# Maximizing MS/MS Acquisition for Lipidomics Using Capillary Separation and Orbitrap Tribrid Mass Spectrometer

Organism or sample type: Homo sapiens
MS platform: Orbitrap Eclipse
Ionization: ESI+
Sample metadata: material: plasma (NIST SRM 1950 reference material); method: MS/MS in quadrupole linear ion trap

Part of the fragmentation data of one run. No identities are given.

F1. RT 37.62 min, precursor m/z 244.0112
```text
- 115.0950 100
- 68.9800 45
- 161.9571 20
- 217.9830 13
- 83.0120 12
- 73.0261 11
- 54.9321 10
- 97.0580 10
- 113.9581 8
- 111.0360 8
```

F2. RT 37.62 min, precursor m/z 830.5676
```text
- 647.5590 100
- 184.0970 98
- 771.5100 32
- 147.0520 21
- 570.5900 18
- 86.0770 16
- 625.7810 9
- 625.4771 9
- 578.4420 8
- 564.4440 8
```

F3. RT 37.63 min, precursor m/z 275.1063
```text
- 105.0240 100
- 197.0411 56
- 123.0430 37
- 257.1730 28
- 121.0310 17
- 109.0820 16
- 164.9681 15
- 95.0610 15
- 201.0080 15
- 57.0030 14
```

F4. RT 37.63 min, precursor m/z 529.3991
```text
- 184.0461 100
- 104.1170 56
- 369.2790 25
- 185.0890 24
- 105.0260 20
- 512.5130 18
- 85.9340 10
- 513.2791 7
- 512.1170 4
- 81.0081 4
```

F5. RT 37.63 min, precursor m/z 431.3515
```text
- 361.0080 100
- 166.7931 63
- 167.1091 52
- 165.0760 34
- 207.0831 34
- 203.1020 32
- 56.9450 32
- 91.0160 29
- 133.0040 29
- 123.1020 25
```

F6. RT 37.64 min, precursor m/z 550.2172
```text
- 384.7291 100
- 426.8170 60
- 468.8310 38
- 356.7250 35
- 510.9980 20
- 240.0580 11
- 241.0240 10
- 497.3110 8
- 383.8280 7
- 238.9690 7
```

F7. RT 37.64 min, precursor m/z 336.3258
```text
- 319.0390 100
- 149.1610 92
- 80.9470 89
- 95.0870 88
- 83.0970 86
- 69.0470 81
- 56.9540 73
- 135.0621 60
- 97.1330 45
- 70.9790 42
```

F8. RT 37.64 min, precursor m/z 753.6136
```text
- 184.0331 100
- 185.0240 30
- 186.0571 13
- 570.5891 8
```

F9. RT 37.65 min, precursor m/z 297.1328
```text
- 227.0250 100
- 225.0011 41
- 56.9371 37
- 91.0820 31
- 69.0350 28
- 283.0010 28
- 72.9320 21
- 71.0450 19
- 81.0510 19
- 83.0270 19
```

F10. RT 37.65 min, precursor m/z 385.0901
```text
- 356.7710 100
- 225.0480 70
- 238.9971 34
- 221.0340 28
- 299.0911 15
- 148.9630 13
- 99.0090 13
- 166.9760 12
- 295.1440 12
- 73.0080 11
```

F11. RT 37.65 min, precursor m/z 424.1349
```text
- 99.0741 100
- 353.7010 44
- 354.1170 23
- 382.0180 14
- 133.0881 10
- 355.3451 9
- 88.9910 9
- 352.2360 9
- 254.8951 8
- 368.1540 7
```

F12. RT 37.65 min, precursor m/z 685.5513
```text
- 685.5471 100
- 570.5861 62
- 317.2550 35
- 359.0821 10
- 430.1060 9
- 359.9970 9
- 358.6660 4
- 571.1490 4
- 524.5031 4
- 225.0670 4
```

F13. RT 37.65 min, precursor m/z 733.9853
```text
- 184.0070 100
- 468.9340 39
- 510.8300 21
- 495.7381 21
- 542.9520 20
- 606.0731 19
- 442.0440 16
- 692.0471 14
- 454.9880 13
- 650.3130 13
```

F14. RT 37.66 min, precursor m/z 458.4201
```text
- 127.0591 100
- 199.0891 67
- 203.0270 63
- 308.3570 54
- 185.1060 24
- 88.0370 17
- 440.7540 13
- 315.3761 13
- 133.1030 12
- 73.9910 12
```

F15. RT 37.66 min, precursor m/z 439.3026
```text
- 383.1860 100
- 327.0811 96
- 379.1460 7
- 56.9190 6
- 421.4600 5
- 71.0030 4
```

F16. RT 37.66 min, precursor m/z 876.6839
```text
- 184.0630 100
- 577.5161 25
- 876.6791 13
- 449.3130 8
- 450.3030 7
- 603.5100 7
- 305.9081 7
- 95.0410 6
- 578.0090 6
- 749.5300 5
```

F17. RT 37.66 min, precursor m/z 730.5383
```text
- 184.0470 100
- 185.0141 10
```

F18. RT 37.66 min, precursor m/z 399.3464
```text
- 267.2250 100
- 277.1931 96
- 356.7490 85
- 249.1780 84
- 88.0950 64
- 57.0210 58
- 111.0590 47
- 221.0950 42
- 71.0930 39
- 199.0750 37
```

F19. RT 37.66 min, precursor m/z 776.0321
```text
- 510.9441 100
- 716.0170 62
- 578.9481 61
- 542.9161 58
- 468.8600 58
- 514.8450 53
- 426.8730 43
- 384.7820 37
- 605.9070 32
- 483.8630 30
```

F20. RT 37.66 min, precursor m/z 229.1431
```text
- 69.0210 100
- 108.0141 67
- 88.1250 55
- 114.1150 51
- 115.0880 43
- 54.9631 42
- 95.1220 40
- 83.0871 38
- 151.0081 28
- 56.9290 24
```

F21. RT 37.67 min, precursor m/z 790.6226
```text
- 184.0340 100
- 185.1270 24
- 575.5480 20
- 493.4431 17
- 517.3450 16
- 186.1331 12
- 491.4620 8
- 519.4410 7
- 603.6960 7
- 545.5180 7
```

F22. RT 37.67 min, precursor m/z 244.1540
```text
- 83.1190 100
- 55.0061 94
- 72.9700 24
- 159.9740 24
- 216.0760 14
- 187.9621 9
- 226.2670 6
- 180.0641 6
- 157.9201 6
- 57.9411 5
```

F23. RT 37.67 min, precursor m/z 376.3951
```text
- 135.1590 100
- 147.0461 80
- 341.2350 75
- 95.0531 61
- 81.0340 52
- 161.0950 50
- 71.0490 43
- 109.0740 43
- 57.0260 43
- 102.0460 43
```

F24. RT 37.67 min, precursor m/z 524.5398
```text
- 184.1070 100
- 104.1180 70
- 440.8540 13
- 506.5900 11
- 506.2830 10
- 86.0270 8
- 399.1001 7
- 71.0400 7
- 370.9510 5
- 97.0690 5
```

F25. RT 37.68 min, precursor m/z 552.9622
```text
- 384.7701 100
- 426.8151 76
- 468.8430 49
- 510.9510 21
- 356.9930 17
- 383.7640 9
```

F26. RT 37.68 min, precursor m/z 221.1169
```text
- 91.0311 100
- 72.9501 85
- 92.0040 57
- 73.9950 54
- 179.9940 17
- 87.0360 16
- 95.0460 12
- 138.0691 10
- 166.1510 9
- 161.9751 8
```

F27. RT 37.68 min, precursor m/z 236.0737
```text
- 219.0410 100
- 140.9430 55
- 94.9970 52
- 56.9481 37
- 180.1600 33
- 104.0580 15
- 55.9090 15
- 57.9880 15
- 104.9831 12
- 179.1390 10
```

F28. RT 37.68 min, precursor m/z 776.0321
```text
- 512.9870 100
- 428.7860 62
- 717.9611 61
- 544.9140 60
- 470.8690 55
- 386.7361 52
- 580.7690 47
- 516.6760 42
- 485.9020 40
- 607.8940 30
```

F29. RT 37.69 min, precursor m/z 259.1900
```text
- 111.0760 100
- 123.1080 97
- 56.9350 62
- 217.1030 52
- 109.1061 49
- 175.1150 47
- 129.1141 46
- 241.1170 38
- 101.1150 36
- 199.0770 36
```

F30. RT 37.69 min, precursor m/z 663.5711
```text
- 495.3240 100
- 551.3691 76
- 607.4271 45
- 439.2810 19
- 539.9630 8
- 621.9760 6
- 512.8740 5
```

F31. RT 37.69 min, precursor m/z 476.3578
```text
- 239.1360 100
- 225.0240 94
- 299.0180 87
- 369.1750 83
- 295.1620 79
- 221.1151 78
- 148.9420 53
- 167.0400 51
- 381.2910 25
- 281.0370 17
```

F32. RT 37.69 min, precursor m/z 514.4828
```text
- 88.0880 100
- 384.7120 70
- 356.8770 32
- 514.4811 28
- 356.4401 21
- 426.9001 15
- 400.0230 9
- 100.1000 9
- 398.9610 7
- 370.7591 6
```

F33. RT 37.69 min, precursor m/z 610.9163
```text
- 355.9430 100
- 355.0250 94
- 514.7921 24
- 415.7960 21
- 468.8240 20
- 221.0501 20
- 300.0260 15
- 510.8270 14
- 239.1130 13
- 511.3070 13
```

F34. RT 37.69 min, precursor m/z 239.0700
```text
- 221.0690 100
- 90.9311 83
- 105.0930 57
- 57.0260 56
- 89.0731 56
- 44.9061 49
- 73.0551 46
- 69.0860 24
- 193.1320 23
- 123.1121 21
```

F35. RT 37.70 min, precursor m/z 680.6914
```text
- 662.7010 100
- 551.3580 48
- 607.4650 45
- 495.2550 39
- 663.6940 18
- 312.3670 15
- 294.3351 14
- 663.3580 12
- 284.2541 12
- 369.4030 10
```

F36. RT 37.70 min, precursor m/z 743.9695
```text
- 538.9581 100
- 620.9370 89
- 511.8300 88
- 496.9120 62
- 412.7740 40
- 454.7550 38
- 469.7751 32
- 525.9620 23
- 427.7510 22
- 400.7980 13
```

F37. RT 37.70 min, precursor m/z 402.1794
```text
- 99.0451 100
- 296.0100 51
- 225.0130 41
- 240.0490 37
- 226.0661 35
- 100.0380 32
- 222.0550 28
- 171.1281 25
- 239.0380 18
- 314.1400 18
```

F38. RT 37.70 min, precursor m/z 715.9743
```text
- 510.9140 100
- 426.7990 94
- 384.7841 88
- 468.8940 83
- 578.9771 72
- 606.0211 59
- 514.8350 44
- 399.8170 38
- 542.9020 38
- 356.7430 36
```

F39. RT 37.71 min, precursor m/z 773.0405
```text
- 507.9440 100
- 712.9780 93
- 511.8860 82
- 539.9120 76
- 465.9020 69
- 603.0651 62
- 423.8210 51
- 381.8110 49
- 239.0710 48
- 480.8181 47
```

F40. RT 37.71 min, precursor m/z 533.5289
```text
- 97.0480 100
- 238.2860 72
- 69.0411 61
- 220.2250 61
- 237.1400 57
- 82.9980 37
- 135.1610 37
- 167.0460 37
- 71.0310 32
- 149.0791 30
```

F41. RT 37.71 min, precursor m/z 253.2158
```text
- 197.1400 100
- 99.0120 73
- 141.0591 63
- 56.8921 59
- 68.9900 38
- 179.1411 34
- 81.0501 28
- 95.1020 27
- 109.0191 25
- 96.9990 25
```

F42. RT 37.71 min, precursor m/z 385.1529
```text
- 227.0410 100
- 225.0311 45
- 149.0850 40
- 358.6810 34
- 226.0660 32
- 238.9980 29
- 222.9960 28
- 240.9041 25
- 72.9801 23
- 300.9820 23
```

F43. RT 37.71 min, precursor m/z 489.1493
```text
- 104.9670 100
- 411.0941 54
- 123.1030 53
- 418.9280 49
- 400.9011 30
- 328.2520 27
- 377.2491 26
- 74.0181 20
- 119.0520 20
- 376.3000 18
```

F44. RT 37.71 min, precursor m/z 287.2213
```text
- 99.0030 100
- 69.0230 32
- 111.1250 24
- 161.0600 20
- 54.8961 19
- 81.0090 17
- 125.0280 16
- 57.0090 16
- 269.1450 16
- 270.9390 13
```

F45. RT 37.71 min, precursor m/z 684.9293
```text
- 430.1340 100
- 360.0120 98
- 359.1700 64
- 355.1530 55
- 356.2050 48
- 358.8040 48
- 429.0440 43
- 148.8990 35
- 518.9020 34
- 166.9781 33
```

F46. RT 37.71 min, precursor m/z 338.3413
```text
- 56.9540 100
- 213.0621 79
- 182.1640 51
- 111.0691 45
- 83.0590 45
- 276.9310 38
- 210.0780 34
- 100.1080 31
- 58.9721 30
- 221.0581 29
```

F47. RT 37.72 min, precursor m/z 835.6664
```text
- 184.0701 100
- 652.6680 97
- 835.6771 56
- 776.4670 35
- 776.7760 26
- 185.1011 11
- 146.8590 10
- 86.0201 9
- 651.7781 5
- 630.6130 5
```

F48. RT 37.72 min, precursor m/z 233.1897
```text
- 177.0531 100
- 107.0930 63
- 215.0460 62
- 173.0700 61
- 58.9790 56
- 94.9631 50
- 191.1480 47
- 178.1180 40
- 120.9530 39
- 163.0460 39
```

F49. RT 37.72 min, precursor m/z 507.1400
```text
- 123.0240 100
- 353.7000 52
- 479.8150 50
- 423.8351 49
- 382.0140 49
- 353.3210 27
- 465.9570 25
- 367.7090 21
- 226.0211 21
- 367.0760 18
```

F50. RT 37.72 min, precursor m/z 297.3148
```text
- 227.0000 100
- 54.9851 74
- 225.0560 49
- 57.0270 46
- 81.0480 43
- 91.0480 31
- 283.0830 28
- 68.9670 23
- 229.0211 20
- 83.0191 19
```

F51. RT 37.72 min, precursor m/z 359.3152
```text
- 99.0831 100
- 100.0910 41
- 270.1140 17
- 54.9410 7
- 226.1430 5
```

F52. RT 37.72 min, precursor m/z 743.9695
```text
- 539.9420 100
- 621.8300 76
- 512.8380 68
- 497.8311 46
- 413.7090 42
- 455.6630 30
- 427.7840 29
- 184.0271 27
- 579.8070 26
- 470.8160 25
```

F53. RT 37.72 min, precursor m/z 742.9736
```text
- 619.9410 100
- 510.8481 98
- 538.1221 68
- 495.9620 61
- 537.7390 58
- 453.8830 42
- 468.7920 40
- 426.7480 35
- 411.9090 29
- 524.9230 26
```

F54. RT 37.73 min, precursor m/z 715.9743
```text
- 512.8680 100
- 428.8110 76
- 470.9490 73
- 386.7711 67
- 608.0081 53
- 544.9641 36
- 516.9240 34
- 485.8430 34
- 580.8521 33
- 443.8611 33
```

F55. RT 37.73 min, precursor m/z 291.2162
```text
- 120.9570 100
- 56.9260 68
- 197.0381 42
- 58.9200 28
- 104.9740 24
- 123.1460 21
- 106.9631 20
- 109.0870 19
- 148.8651 18
- 273.2881 18
```

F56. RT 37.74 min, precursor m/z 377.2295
```text
- 336.2090 100
- 102.0471 34
- 335.1031 25
- 105.1230 10
- 89.0131 8
- 336.6940 8
- 332.3190 7
- 254.8700 7
- 292.1370 6
- 128.9460 6
```

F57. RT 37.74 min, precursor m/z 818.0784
```text
- 184.0690 100
- 553.0050 62
- 384.8141 43
- 484.8600 33
- 468.7900 30
- 520.6010 27
- 526.8030 26
- 522.6460 25
- 426.7171 22
- 442.0310 21
```

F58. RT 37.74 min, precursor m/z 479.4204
```text
- 142.0441 100
- 372.1811 16
- 87.9870 16
- 297.9980 10
- 239.9881 9
- 238.9650 8
- 96.9350 8
- 149.0420 8
- 301.0860 8
- 223.2080 8
```

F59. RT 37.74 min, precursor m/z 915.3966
```text
- 142.1320 100
- 355.0660 85
- 298.9550 74
- 284.8270 59
- 428.9710 47
- 285.1610 44
- 354.7470 41
- 355.4050 38
- 771.4871 38
- 358.8170 35
```

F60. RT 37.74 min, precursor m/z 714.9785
```text
- 509.9090 100
- 467.9000 75
- 425.7630 74
- 383.7570 73
- 577.9980 66
- 605.0890 48
- 513.8880 42
- 482.8741 40
- 541.8901 34
- 440.7560 33
```

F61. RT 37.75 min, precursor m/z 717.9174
```text
- 512.8920 100
- 428.7851 99
- 580.9091 91
- 386.7460 86
- 470.7910 80
- 608.0470 60
- 516.8020 59
- 544.9280 40
- 593.9790 38
- 401.6880 36
```

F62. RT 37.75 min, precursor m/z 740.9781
```text
- 535.9350 100
- 617.7811 97
- 183.9951 80
- 409.7981 45
- 508.9690 28
- 467.0951 24
- 185.0251 20
- 451.8340 19
- 465.8340 18
- 494.0800 17
```

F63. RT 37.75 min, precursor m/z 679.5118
```text
- 661.5620 100
- 643.6040 14
- 562.1210 13
- 452.2261 12
- 511.3330 12
- 326.1111 10
- 309.2940 8
- 435.2570 7
- 387.1041 7
- 336.3391 7
```

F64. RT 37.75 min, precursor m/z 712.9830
```text
- 507.9100 100
- 423.8571 77
- 381.7900 67
- 575.9720 59
- 465.9320 54
- 603.0260 52
- 511.8280 35
- 439.4010 34
- 480.7560 31
- 539.9061 30
```

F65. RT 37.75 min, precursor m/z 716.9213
```text
- 511.9190 100
- 606.9450 62
- 427.7980 61
- 579.9711 60
- 469.8971 57
- 385.8480 50
- 515.8410 38
- 543.9430 35
- 357.7520 32
- 442.8880 31
```

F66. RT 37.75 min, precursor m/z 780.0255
```text
- 514.9290 100
- 597.5380 91
- 582.9480 73
- 472.8300 69
- 546.8441 60
- 609.9750 60
- 146.9740 49
- 575.3990 47
- 430.7641 47
- 183.9851 45
```

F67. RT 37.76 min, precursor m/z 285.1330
```text
- 99.0370 100
- 142.0550 83
- 144.0211 81
- 143.0470 68
- 268.8701 56
- 57.0171 41
- 54.9150 37
- 159.8520 23
- 62.9560 20
- 225.1740 19
```

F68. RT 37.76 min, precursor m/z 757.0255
```text
- 551.9700 100
- 383.7631 65
- 467.7960 52
- 425.7291 38
- 509.9790 32
- 441.8090 27
- 524.7430 23
- 184.1720 20
- 382.7440 17
- 399.7231 17
```

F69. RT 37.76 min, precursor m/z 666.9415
```text
- 542.8860 100
- 624.8240 88
- 369.2921 81
- 458.7290 80
- 515.8301 51
- 500.7940 44
- 416.9160 43
- 648.4941 42
- 529.8951 37
- 501.2340 35
```

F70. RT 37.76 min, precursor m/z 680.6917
```text
- 663.7241 100
- 552.3080 28
- 608.3541 20
- 496.3911 17
- 664.4580 17
- 664.7670 12
- 118.9981 10
- 294.2540 7
- 645.6470 7
- 313.1991 6
```

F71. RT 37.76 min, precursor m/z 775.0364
```text
- 509.9450 100
- 315.3871 74
- 541.9171 53
- 715.0330 53
- 467.9150 50
- 425.7730 48
- 577.9940 46
- 605.0320 45
- 513.8000 42
- 314.3850 28
```

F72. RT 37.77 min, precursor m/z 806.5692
```text
- 184.0780 100
- 623.5031 17
- 86.0330 7
- 747.6190 6
- 147.0200 4
```

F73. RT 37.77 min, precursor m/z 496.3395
```text
- 184.0381 100
- 496.3441 77
- 104.1050 69
- 440.1900 28
- 384.1400 24
- 478.3651 16
- 86.0180 6
- 328.1000 5
- 383.1130 5
```

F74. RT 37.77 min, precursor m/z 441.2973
```text
- 99.0281 100
- 352.0790 33
- 381.3180 11
- 159.0360 9
- 181.0470 6
- 81.0530 5
- 329.2151 5
- 95.0990 5
- 315.3411 5
- 265.2130 4
```

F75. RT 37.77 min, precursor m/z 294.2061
```text
- 221.1001 100
- 161.0361 46
- 202.9940 42
- 57.0460 39
- 123.0770 19
- 164.9630 17
- 179.1570 12
- 174.9931 11
- 101.0491 10
- 156.9601 8
```

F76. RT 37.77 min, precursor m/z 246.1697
```text
- 115.0721 100
- 68.9440 78
- 161.9260 41
- 83.0611 19
- 217.9030 19
- 54.9530 14
- 160.9230 14
- 134.0651 11
- 101.0020 9
- 229.1191 8
```

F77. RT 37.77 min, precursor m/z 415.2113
```text
- 119.0940 100
- 120.0250 62
- 74.0291 7
- 91.0080 7
- 129.0600 6
- 215.9530 6
- 111.0881 5
- 71.0280 5
- 73.0500 5
- 346.1670 4
```

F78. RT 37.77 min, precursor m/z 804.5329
```text
- 621.5281 100
- 745.5240 38
- 184.0311 23
- 147.0210 16
- 495.3060 11
- 551.3391 10
- 599.5380 10
- 607.3461 8
- 663.4960 6
- 313.3481 6
```

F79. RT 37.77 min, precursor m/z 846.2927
```text
- 239.0680 100
- 225.0590 90
- 221.0450 45
- 183.9460 44
- 298.9831 43
- 294.9400 31
- 167.0450 24
- 663.4910 23
- 369.2910 18
- 295.2621 15
```

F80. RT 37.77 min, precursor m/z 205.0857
```text
- 149.9910 100
- 188.1240 77
- 133.0420 55
- 191.0040 47
- 177.9690 43
- 136.0901 43
- 122.9661 40
- 162.0990 37
- 163.9721 35
- 164.9710 32
```

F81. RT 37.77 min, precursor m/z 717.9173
```text
- 184.0851 100
- 524.9370 35
- 387.6820 31
- 429.8450 25
- 581.9970 25
- 514.0811 24
- 517.8970 22
- 619.8661 22
- 566.9000 21
- 486.9310 18
```

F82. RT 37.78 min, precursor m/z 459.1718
```text
- 383.2730 100
- 159.0100 72
- 225.1130 47
- 149.0251 40
- 167.0210 39
- 225.9391 39
- 299.9620 38
- 240.1100 35
- 239.1230 33
- 221.1171 28
```

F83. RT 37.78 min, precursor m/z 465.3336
```text
- 362.0521 100
- 431.9840 42
- 361.0070 37
- 73.0270 25
- 447.2790 25
- 344.0110 24
- 95.0421 21
- 109.0720 21
- 111.0970 20
- 83.0321 19
```

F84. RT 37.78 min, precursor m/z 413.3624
```text
- 301.1411 100
- 71.0130 79
- 129.0291 64
- 147.0540 62
- 56.9010 57
- 110.9740 53
- 85.1110 53
- 102.1300 49
- 101.0650 39
- 358.1451 38
```

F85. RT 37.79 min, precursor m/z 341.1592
```text
- 73.0871 100
- 91.0181 80
- 99.0260 34
- 324.9660 33
- 57.0290 22
- 95.1261 10
- 71.0640 9
- 85.0641 8
- 83.0161 7
- 55.0040 6
```

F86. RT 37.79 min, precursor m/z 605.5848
```text
- 299.2740 100
- 346.3290 98
- 570.6080 81
- 81.1120 9
- 265.1671 9
- 95.0101 8
- 109.0820 6
- 97.0890 6
- 85.0200 4
- 83.0640 4
```

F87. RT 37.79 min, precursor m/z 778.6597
```text
- 270.9940 100
- 491.3741 46
- 239.0331 36
- 255.0320 30
- 479.3120 30
- 507.4051 26
- 595.6130 22
- 184.1021 21
- 654.6260 19
- 242.7830 16
```

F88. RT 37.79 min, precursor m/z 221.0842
```text
- 149.0880 100
- 91.1100 15
- 73.0191 13
- 93.0090 8
- 208.9510 5
- 57.0311 5
- 177.0220 5
- 74.9510 5
```

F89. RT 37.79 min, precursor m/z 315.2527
```text
- 216.0181 100
- 57.0060 92
- 121.0270 84
- 203.1631 78
- 204.1450 73
- 122.0870 60
- 139.1270 59
- 140.1610 59
- 71.0130 57
- 97.1210 54
```

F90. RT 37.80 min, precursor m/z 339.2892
```text
- 97.1180 100
- 83.0971 92
- 69.0350 85
- 95.1021 66
- 111.1460 63
- 304.2560 61
- 322.2671 61
- 71.0490 58
- 283.1020 53
- 109.0790 44
```

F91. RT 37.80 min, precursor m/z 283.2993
```text
- 142.1331 100
- 88.0611 34
- 54.9230 11
```

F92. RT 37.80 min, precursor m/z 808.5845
```text
- 184.0800 100
- 625.5840 22
- 749.5170 12
- 146.9660 9
- 86.0291 9
- 603.5470 6
```

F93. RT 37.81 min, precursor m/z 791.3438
```text
- 184.1140 100
- 315.2550 39
- 775.3790 15
- 314.1411 14
- 733.7470 6
- 86.0770 5
- 651.6460 4
```

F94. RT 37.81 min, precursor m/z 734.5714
```text
- 184.0000 100
- 185.0880 14
```

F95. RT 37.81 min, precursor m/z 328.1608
```text
- 238.9810 100
- 221.0531 92
- 225.0341 32
- 98.8941 23
- 56.9920 15
- 154.0890 9
- 234.0370 9
- 73.0721 8
- 91.1290 6
- 227.0331 6
```

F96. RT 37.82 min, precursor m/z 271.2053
```text
- 142.0930 100
- 130.1610 55
- 88.0710 49
- 95.0810 48
- 56.9541 45
- 80.9370 45
- 147.0101 43
- 229.0650 37
- 109.1210 35
- 98.9510 33
```

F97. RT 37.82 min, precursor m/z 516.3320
```text
- 102.0441 100
- 516.3280 25
- 119.0850 25
- 355.2760 19
- 327.2290 10
- 498.3710 8
- 415.2790 8
- 202.9961 5
- 135.0690 5
- 133.0841 5
```

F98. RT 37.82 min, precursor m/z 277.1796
```text
- 236.1281 100
- 56.9521 58
- 222.2320 54
- 260.1450 35
- 131.1541 33
- 194.0010 29
- 158.1100 27
- 176.1390 24
- 157.0721 24
- 232.2330 21
```

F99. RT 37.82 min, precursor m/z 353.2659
```text
- 99.0060 100
- 56.9570 72
- 85.0350 65
- 69.0851 49
- 97.0570 49
- 111.0750 39
- 108.9911 35
- 191.2000 34
- 335.4011 28
- 83.0450 28
```

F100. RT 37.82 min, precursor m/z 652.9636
```text
- 552.9921 100
- 510.9991 61
- 468.8200 54
- 525.9481 42
- 426.7581 41
- 384.6510 35
- 584.9800 28
- 483.7560 19
- 441.7010 13
- 357.0220 10
```

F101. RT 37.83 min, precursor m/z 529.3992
```text
- 183.9801 100
- 104.0461 71
- 102.0850 30
- 511.3820 17
- 103.1250 6
- 86.0440 6
```

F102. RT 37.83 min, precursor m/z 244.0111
```text
- 83.0780 100
- 54.9930 82
- 72.9731 27
- 159.9120 13
- 226.1341 10
- 216.0270 7
- 111.9430 5
- 157.9641 4
- 132.0180 4
```

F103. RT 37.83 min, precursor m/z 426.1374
```text
- 355.7830 100
- 426.1380 25
- 101.0431 15
- 271.1370 14
- 383.7241 13
- 228.8060 10
- 71.0800 8
- 384.1850 5
- 72.0901 5
- 98.9710 5
```

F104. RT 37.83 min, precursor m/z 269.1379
```text
- 98.9911 100
- 56.9830 61
- 100.0011 49
- 71.0841 32
- 54.9230 30
- 158.0601 28
- 83.0700 19
- 168.0910 19
- 228.1660 16
- 88.0630 15
```

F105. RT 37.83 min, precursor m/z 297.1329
```text
- 226.9770 100
- 225.0730 36
- 54.9390 31
- 56.9830 28
- 91.0141 23
- 73.0331 22
- 283.0570 20
- 68.9871 18
- 81.0580 15
- 226.0650 14
```

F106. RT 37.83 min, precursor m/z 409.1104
```text
- 228.9190 100
- 356.7260 88
- 271.1570 83
- 391.1340 74
- 380.8981 65
- 69.0590 64
- 97.0240 55
- 353.0351 53
- 56.9350 50
- 184.1021 47
```

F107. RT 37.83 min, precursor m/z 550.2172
```text
- 384.7890 100
- 426.8040 62
- 468.8850 36
- 510.8620 19
- 238.9781 8
- 240.0240 8
- 357.0421 7
- 497.3340 7
- 372.1450 6
- 222.0770 6
```

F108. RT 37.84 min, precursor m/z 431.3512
```text
- 167.0101 100
- 361.0410 62
- 165.0610 33
- 151.0190 29
- 179.0911 24
- 413.2891 19
- 73.0151 19
- 119.0491 17
- 193.0760 17
- 207.0301 16
```

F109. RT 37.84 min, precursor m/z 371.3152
```text
- 287.0630 100
- 91.0910 75
- 72.9931 73
- 357.0270 51
- 284.9580 39
- 355.1350 33
- 129.0740 30
- 359.8251 23
- 111.0291 22
- 130.0720 18
```

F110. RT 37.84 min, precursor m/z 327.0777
```text
- 239.0681 100
- 221.1001 80
- 225.0660 25
- 99.0100 22
- 234.1100 11
- 72.9060 10
- 57.0200 10
- 91.0570 8
- 233.0650 5
- 227.1060 4
```

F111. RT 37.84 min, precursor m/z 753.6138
```text
- 184.0051 100
- 185.0591 28
- 186.0320 12
- 570.6431 7
```

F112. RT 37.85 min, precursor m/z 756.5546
```text
- 184.0661 100
- 185.0381 16
- 185.9160 4
```

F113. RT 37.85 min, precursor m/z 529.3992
```text
- 184.0940 100
- 104.0500 87
- 369.3070 33
- 512.4200 29
- 105.1240 24
- 185.0470 23
- 102.1041 16
- 512.8401 9
- 127.0511 7
- 277.9890 6
```

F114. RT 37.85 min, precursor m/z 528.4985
```text
- 184.0101 100
- 104.0591 77
- 102.1040 26
- 511.4890 19
```

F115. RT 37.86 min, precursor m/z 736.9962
```text
- 658.8990 100
- 552.9600 85
- 426.7340 55
- 510.8700 46
- 619.8010 37
- 526.0071 36
- 584.8690 28
- 469.1381 28
- 495.8051 27
- 537.9780 23
```

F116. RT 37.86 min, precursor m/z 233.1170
```text
- 56.9001 100
- 177.0450 61
- 215.1100 56
- 95.1160 34
- 121.0931 34
- 178.0151 32
- 58.9190 30
- 135.0620 28
- 190.9480 26
- 105.0010 26
```

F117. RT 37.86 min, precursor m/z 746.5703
```text
- 184.0780 100
- 286.2690 31
- 605.5621 4
```

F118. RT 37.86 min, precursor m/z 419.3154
```text
- 171.1451 100
- 172.0890 77
- 148.9971 64
- 71.0360 62
- 149.9281 39
- 85.0160 33
- 150.9671 30
- 56.9720 23
- 86.0340 19
- 71.9720 19
```
